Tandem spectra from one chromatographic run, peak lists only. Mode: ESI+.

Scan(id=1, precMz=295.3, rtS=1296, peakList=[(277.2, 100), (267.0, 7), (259.2, 17), (254.0, 5), (253.2, 5), (249.1, 25), (238.5, 7), (237.1, 35), (234.9, 14), (231.1, 7), (225.1, 5), (221.2, 9), (219.0, 5), (217.0, 5), (207.1, 18), (201.1, 5), (199.1, 7), (195.1, 5), (180.9, 8), (179.1, 11), (165.1, 5), (153.0, 5), (150.9, 7), (138.9, 5), (137.1, 5), (133.0, 6), (122.9, 7), (94.9, 5)])

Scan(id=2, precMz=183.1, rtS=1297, peakList=[(183.1, 5), (168.0, 4), (165.0, 100), (161.8, 5), (155.0, 14), (153.0, 3), (151.0, 3), (147.1, 10), (141.8, 21), (141.0, 19), (138.8, 4), (137.0, 26), (126.8, 8), (125.0, 14), (123.0, 73), (120.9, 6), (119.0, 6), (112.9, 16), (108.9, 22), (106.8, 4), (104.9, 37), (94.9, 8), (82.9, 4), (80.8, 3)])

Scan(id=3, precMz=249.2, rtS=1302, peakList=[(249.0, 11), (231.1, 100), (221.1, 8), (213.2, 12), (207.1, 13), (203.1, 19), (193.1, 7), (191.1, 44), (189.1, 23), (188.3, 5), (187.1, 11), (179.0, 4), (174.9, 7), (173.1, 7), (165.0, 5), (161.0, 7), (148.9, 6), (147.0, 4), (145.0, 5), (141.0, 3), (138.9, 5), (137.0, 8), (135.0, 4), (122.9, 6), (120.8, 7), (108.8, 3), (107.0, 3)])

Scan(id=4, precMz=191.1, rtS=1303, peakList=[(173.0, 41), (163.0, 36), (149.9, 4), (149.0, 73), (147.0, 3), (145.0, 10), (135.0, 100), (133.0, 11), (131.1, 4), (123.1, 11), (121.0, 69), (109.0, 25), (107.0, 20), (97.0, 3), (94.9, 18), (93.0, 6), (82.9, 4)])

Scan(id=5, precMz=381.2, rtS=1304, peakList=[(374.5, 13), (365.3, 13), (363.3, 100), (360.3, 11), (349.1, 8), (345.2, 17), (340.1, 10), (337.3, 7), (335.2, 13), (323.2, 19), (322.3, 7), (321.0, 36), (319.2, 15), (317.4, 7), (310.4, 8), (307.2, 13), (293.1, 21), (281.0, 12), (267.3, 9), (263.1, 10), (253.1, 8), (249.0, 13), (223.1, 10), (215.1, 7), (205.0, 9), (179.0, 12), (177.1, 8), (122.9, 9)])

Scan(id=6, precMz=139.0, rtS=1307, peakList=[(138.9, 12), (120.9, 100), (110.9, 16), (97.9, 8), (96.8, 34), (94.9, 12), (92.9, 6), (80.9, 5), (68.9, 5)])

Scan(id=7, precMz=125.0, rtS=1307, peakList=[(124.9, 14), (107.0, 100), (96.9, 44), (82.8, 10), (80.9, 4), (68.9, 6)])

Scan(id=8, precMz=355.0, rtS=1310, peakList=[(337.2, 15), (336.2, 5), (331.5, 4), (319.1, 4), (314.3, 6), (313.3, 13), (295.2, 4), (285.0, 7), (284.3, 3), (281.1, 4), (267.0, 100)])

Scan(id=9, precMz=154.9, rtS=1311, peakList=[(155.0, 10), (138.0, 5), (136.9, 100), (134.7, 6), (126.9, 18), (122.9, 10), (119.0, 4), (113.8, 66), (112.9, 18), (110.9, 10), (109.0, 53), (98.8, 9), (96.9, 5), (94.8, 24)])

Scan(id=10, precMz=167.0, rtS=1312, peakList=[(149.0, 100), (139.0, 33), (125.9, 14), (124.7, 27), (123.0, 28), (121.0, 29), (110.9, 15), (108.9, 23), (106.9, 19), (97.0, 7), (94.9, 38), (92.9, 4), (82.9, 4)])

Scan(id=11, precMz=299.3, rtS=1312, peakList=[(299.2, 12), (282.2, 17), (281.2, 100), (271.3, 68), (269.3, 3), (268.3, 55), (263.0, 16), (257.9, 4), (257.1, 14), (256.1, 4), (254.2, 29), (253.1, 6), (243.2, 6), (241.3, 10), (240.6, 5), (239.0, 9), (238.1, 19), (226.2, 3), (225.0, 10), (223.3, 3), (219.0, 4), (211.0, 8), (198.9, 4), (195.2, 4), (183.1, 5), (181.0, 4), (100.0, 5), (99.0, 72)])

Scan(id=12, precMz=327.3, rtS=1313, peakList=[(327.0, 19), (309.2, 78), (299.4, 22), (291.1, 11), (286.0, 20), (283.2, 15), (282.3, 24), (281.0, 20), (271.1, 11), (269.1, 27), (267.2, 11), (266.2, 20), (253.1, 100), (251.1, 9), (247.1, 10), (235.2, 14), (227.2, 10), (226.2, 71), (217.2, 41), (196.9, 23), (181.0, 11), (161.1, 15), (151.1, 10), (147.1, 10), (135.1, 10), (132.8, 17), (122.9, 9), (98.9, 11)])

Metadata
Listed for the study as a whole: Echinacea purpurea, Withania somnifera, Actaea racemosa
MS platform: LTQ XL
This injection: material: aerial parts
Project: Analysis of botanicals and botanical supplements by LC-MS/MS-based molecular networking: approaches for annotating plant metabolites and authentication
